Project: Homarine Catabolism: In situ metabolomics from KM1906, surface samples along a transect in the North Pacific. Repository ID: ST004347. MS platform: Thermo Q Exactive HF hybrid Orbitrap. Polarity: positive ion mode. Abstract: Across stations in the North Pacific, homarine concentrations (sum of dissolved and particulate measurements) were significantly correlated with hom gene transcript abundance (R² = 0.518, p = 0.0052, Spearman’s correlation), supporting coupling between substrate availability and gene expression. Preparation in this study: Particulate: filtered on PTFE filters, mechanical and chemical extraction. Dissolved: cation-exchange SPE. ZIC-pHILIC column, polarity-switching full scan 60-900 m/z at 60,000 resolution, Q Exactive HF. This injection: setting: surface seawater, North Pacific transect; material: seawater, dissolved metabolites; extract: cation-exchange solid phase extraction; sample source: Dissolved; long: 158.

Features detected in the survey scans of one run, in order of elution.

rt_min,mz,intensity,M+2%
5.32,182.109,5.3e4,-
5.32,399.109,4.3e4,-
5.32,116.053,3.2e4,-
5.32,117.066,2.2e4,-
5.32,111.081,2.1e4,-
5.32,211.097,2.1e4,-
5.32,339.088,2.0e4,-
5.32,343.154,1.9e4,-
5.32,366.373,1.7e4,-
5.33,98.091,5.9e4,-
5.33,227.299,2.5e4,-
5.33,213.160,2.4e4,-
5.33,183.102,2.3e4,-
5.33,382.877,2.2e4,-
5.33,112.112,1.9e4,-
5.33,96.077,1.6e4,-
5.35,151.091,4.8e4,-
5.35,105.045,4.0e4,-
5.35,199.054,2.5e4,-
5.35,128.143,2.3e4,-
5.35,84.081,2.1e4,-
5.35,117.111,1.9e4,-
5.36,340.268,6.7e4,-
5.36,226.160,6.6e4,-
5.36,181.014,2.3e4,-
5.38,136.100,2.2e4,-
5.38,113.060,1.9e4,-
5.38,185.154,1.8e4,-
5.38,251.223,1.8e4,-
5.39,112.062,7.0e4,-
5.39,174.112,2.9e4,-
5.39,198.149,2.3e4,-
5.41,140.143,3.0e4,-
5.41,188.128,2.2e4,-
5.41,208.935,2.0e4,-
5.41,141.197,2.0e4,-
5.41,153.077,1.6e4,-
5.41,124.012,1.5e4,-
5.42,355.368,3.7e4,-
5.42,147.081,3.0e4,-
5.42,213.160,2.4e4,-
5.42,219.048,2.1e4,-
5.44,84.058,3.4e4,-
5.44,536.166,2.6e4,-
5.46,478.865,3.1e4,-
5.47,209.013,2.7e4,-
5.47,71.069,2.4e4,-
5.47,200.968,2.1e4,-
5.47,275.175,1.8e4,-
5.49,225.066,2.9e4,-
5.49,680.480,2.5e4,-
5.49,137.107,2.2e4,-
5.49,316.188,1.9e4,-
5.49,68.050,1.9e4,-
5.50,127.050,4.8e4,-
5.52,120.081,2.7e4,-
5.52,108.045,1.8e4,-
5.53,112.095,5.0e4,-
5.53,104.037,2.5e4,-
5.53,122.060,2.0e4,-
5.55,141.509,4.2e4,-
5.55,355.934,2.7e4,-
5.55,178.123,2.4e4,-
5.56,424.263,5.6e4,-
5.56,146.067,3.0e4,-
5.56,80.948,2.4e4,-
5.56,239.128,2.3e4,-
5.58,139.988,5.1e4,-
5.58,151.097,2.9e4,-
5.58,193.134,2.4e4,-
5.59,708.512,4.7e4,-
5.59,288.290,3.6e4,-
5.61,420.332,4.1e4,-
5.61,289.248,3.7e4,-
5.61,164.136,3.3e4,-
5.61,360.180,3.3e4,-
5.61,117.111,2.8e4,-
5.61,136.103,2.6e4,-
5.61,401.887,2.6e4,-
5.62,436.342,5.4e4,-
5.62,126.066,3.3e4,-
5.62,214.984,2.5e4,-
5.62,126.075,2.0e4,-
5.64,141.510,5.1e4,-
5.64,106.053,3.0e4,-
5.64,248.164,2.9e4,-
5.64,208.934,2.7e4,-
5.64,141.983,2.5e4,-
5.65,114.105,3.0e4,-
5.65,318.028,2.8e4,-
5.65,147.081,2.7e4,-
5.65,123.117,2.2e4,-
5.65,140.985,2.1e4,-
5.67,166.086,3.2e4,-
5.67,98.088,2.8e4,-
5.68,119.061,6.3e4,-
5.68,163.050,3.0e4,-
5.70,200.133,6.8e4,-
5.70,227.295,4.0e4,-
5.70,148.112,2.6e4,-
